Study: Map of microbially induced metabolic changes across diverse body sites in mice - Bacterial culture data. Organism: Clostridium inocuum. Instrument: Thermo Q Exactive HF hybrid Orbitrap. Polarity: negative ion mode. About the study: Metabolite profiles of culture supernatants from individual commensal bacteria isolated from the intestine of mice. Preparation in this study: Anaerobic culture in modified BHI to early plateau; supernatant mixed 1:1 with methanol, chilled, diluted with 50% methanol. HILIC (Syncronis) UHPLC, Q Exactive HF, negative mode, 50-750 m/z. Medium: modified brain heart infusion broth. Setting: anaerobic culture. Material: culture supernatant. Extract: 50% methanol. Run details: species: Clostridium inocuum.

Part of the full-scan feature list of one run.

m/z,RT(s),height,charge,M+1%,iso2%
459.171,263,2.6e4,-,-,-
329.006,263,2.3e4,-,-,-
200.055,263,1.3e4,-,-,-
514.187,263,1.1e4,-,-,-
89.040,265,3.8e4,-,-,-
135.060,265,2.8e4,-,-,-
262.038,265,2.2e4,-,-,-
291.957,265,2.2e4,-,-,-
212.978,265,2.1e4,-,-,-
299.030,265,1.5e4,-,-,-
352.873,265,1.4e4,-,-,-
219.043,265,1.1e4,-,-,-
365.120,265,1.0e4,-,-,-
114.055,266,9.4e4,-,-,-
243.061,266,7.8e4,-,-,-
171.007,266,4.4e4,-,-,-
260.020,266,3.2e4,-,-,-
354.870,266,1.4e4,-,-,-
173.004,266,1.3e4,-,-,-
218.991,266,1.1e4,-,-,-
118.992,266,1.1e4,-,-,-
192.989,266,1.1e4,-,-,-
277.048,266,1.0e4,-,-,-
320.891,266,9.4e3,-,-,-
316.897,267,7.5e4,-,-,-
158.045,267,4.6e4,-,-,-
318.894,267,4.4e4,-,-,-
247.043,267,3.3e4,-,-,-
234.955,267,2.8e4,-,-,-
162.982,267,2.1e4,-,-,-
304.046,267,1.5e4,-,-,-
271.005,267,1.4e4,-,-,-
346.975,267,1.3e4,-,-,-
274.955,267,1.1e4,-,-,-
263.017,267,9.8e3,-,-,-
225.062,268,8.6e4,1,8,-
220.046,268,4.7e4,-,-,-
238.128,268,3.4e4,-,-,-
181.036,268,2.8e4,-,-,-
226.082,268,1.9e4,-,-,-
190.071,268,1.4e4,-,-,-
157.012,268,1.2e4,-,-,-
359.097,268,1.0e4,-,-,-
185.949,268,4.3e4,-,-,-
114.933,268,4.0e4,-,-,-
157.967,268,1.7e4,-,-,-
306.093,268,1.5e4,-,-,-
282.154,268,1.5e4,-,-,-
245.946,268,1.3e4,-,-,-
195.106,268,1.3e4,-,-,-
326.170,268,1.2e4,-,-,-
115.020,269,3.8e4,-,-,-
128.959,270,6.5e4,-,-,-
144.029,270,6.1e4,-,-,-
361.114,270,1.7e4,-,-,-
366.129,270,1.5e4,-,-,-
159.029,270,7.5e4,-,-,-
157.871,270,3.3e4,-,-,-
199.108,270,2.9e4,-,-,-
410.247,270,2.5e4,-,-,-
312.074,270,1.5e4,-,-,-
398.090,270,1.3e4,-,-,-
299.917,270,1.1e4,-,-,-
196.978,270,1.1e4,-,-,-
141.959,270,1.0e4,-,-,-
191.931,270,9.6e3,-,-,-
84.990,271,7.5e4,-,-,-
89.008,271,5.1e4,-,-,-
369.114,271,3.6e4,-,-,-
374.129,271,3.2e4,-,-,-
322.103,271,2.8e4,-,-,-
206.996,271,2.6e4,-,-,-
298.139,271,1.8e4,-,-,-
443.190,271,1.7e4,-,-,-
332.099,271,1.7e4,-,-,-
230.081,271,1.6e4,-,-,-
215.885,271,1.5e4,-,-,-
172.946,271,1.5e4,-,-,-
331.092,271,1.5e4,-,-,-
284.098,271,1.5e4,-,-,-
180.899,271,1.5e4,-,-,-
144.943,271,1.4e4,-,-,-
284.957,271,1.3e4,-,-,-
250.071,271,1.3e4,-,-,-
430.028,271,1.2e4,-,-,-
151.996,271,1.1e4,-,-,-
258.914,271,1.1e4,-,-,-
229.938,271,1.1e4,-,-,-
238.952,272,1.0e4,-,-,-
102.956,273,2.4e4,-,-,-
89.008,273,2.0e4,-,-,-
219.076,273,1.1e4,-,-,-
136.909,273,1.0e4,-,-,-
113.988,273,9.9e3,-,-,-
222.810,274,5.9e4,-,-,-
185.949,274,4.9e4,-,-,-
339.198,274,4.4e4,1,20,-
157.036,274,3.4e4,-,-,-
249.807,274,3.4e4,-,-,-
160.841,274,3.3e4,-,-,-
183.026,274,2.2e4,-,-,-
192.928,274,2.1e4,-,-,-
416.165,274,1.7e4,-,-,-
304.113,274,1.4e4,-,-,-
376.113,274,1.2e4,-,-,-
385.171,274,1.1e4,-,-,-
298.176,274,1.0e4,-,-,-
125.873,274,9.9e3,-,-,-
322.071,274,9.7e3,-,-,-
410.051,274,9.6e3,-,-,-
173.056,275,8.3e4,1,6,-
162.838,275,2.9e4,-,-,-
145.931,275,2.5e4,-,-,-
143.045,275,1.9e4,-,-,-
228.087,275,1.3e4,-,-,-
345.128,275,1.1e4,-,-,-
202.035,276,6.0e4,-,-,-
110.933,276,1.0e4,-,-,-
164.835,276,9.6e3,-,-,-
325.183,276,7.3e4,-,-,-
222.810,276,5.6e4,-,-,-
102.948,276,5.1e4,-,-,-
151.060,276,4.8e4,-,-,-
174.001,276,3.9e4,-,-,-
255.821,276,3.8e4,-,-,-
225.060,276,3.7e4,-,-,-
101.980,276,3.4e4,-,-,-
261.087,276,3.2e4,-,-,-
257.818,276,2.6e4,-,-,-
213.888,276,2.4e4,-,-,-
129.975,276,2.0e4,-,-,-
188.932,276,1.6e4,-,-,-
259.815,276,1.0e4,-,-,-
328.186,277,9.2e4,1,14,-
244.849,277,6.1e4,-,-,-
246.846,277,5.6e4,-,-,-
89.009,277,2.9e4,-,-,-
207.917,277,1.9e4,-,-,-
146.923,277,1.9e4,-,-,-
248.843,277,1.8e4,-,-,-
331.103,277,1.3e4,-,-,-
197.066,277,1.2e4,-,-,-
425.202,277,1.1e4,-,-,-
169.833,277,9.7e3,-,-,-
201.801,278,8.9e4,-,-,-
146.965,278,7.0e4,-,-,-
193.814,278,3.6e4,-,-,-
224.826,278,2.3e4,-,-,-
222.829,278,2.2e4,-,-,-
136.862,278,1.3e4,-,-,-
289.742,278,1.1e4,-,-,-
128.008,278,8.6e4,-,-,-
271.985,278,2.5e4,-,-,-
311.881,278,1.8e4,-,-,-
264.009,278,1.0e4,-,-,-
273.964,279,8.7e4,-,-,-
241.972,279,8.5e4,-,-,-
292.869,279,6.6e4,-,-,-
128.043,279,6.5e4,-,-,-
136.891,279,4.5e4,-,-,-
173.962,279,3.4e4,-,-,-
165.990,279,3.1e4,-,-,-
320.074,279,3.0e4,-,-,-
387.139,279,2.9e4,-,-,-
396.011,279,2.9e4,-,-,-
285.144,279,2.7e4,-,-,-
295.946,279,2.7e4,-,-,-
199.977,279,2.6e4,-,-,-
277.139,279,2.5e4,-,-,-
262.038,279,2.4e4,-,-,-
271.998,279,2.4e4,-,-,-
215.102,279,2.3e4,-,-,-
312.975,279,1.7e4,-,-,-
286.880,279,1.5e4,-,-,-
156.951,279,1.4e4,-,-,-
378.983,279,1.3e4,-,-,-
226.829,279,1.3e4,-,-,-
101.924,279,1.2e4,-,-,-
267.110,279,1.1e4,-,-,-
231.955,279,1.1e4,-,-,-
169.952,279,9.9e3,-,-,-
186.045,280,9.1e4,-,-,-
311.167,280,6.2e4,1,21,-
277.072,280,6.0e4,-,-,-
266.983,280,6.0e4,-,-,-
328.983,280,5.1e4,-,-,-
294.129,280,3.2e4,-,-,-
267.952,280,3.2e4,-,-,-
175.024,280,2.6e4,-,-,-
222.043,280,2.5e4,-,-,-
347.045,280,2.5e4,-,-,-
153.868,280,1.9e4,-,-,-
85.029,280,1.9e4,-,-,-
316.150,280,1.8e4,-,-,-
380.712,280,1.8e4,-,-,-
185.092,280,1.7e4,-,-,-
336.949,280,1.7e4,-,-,-
151.947,280,1.6e4,-,-,-
173.025,280,1.6e4,-,-,-
403.110,280,1.5e4,-,-,-
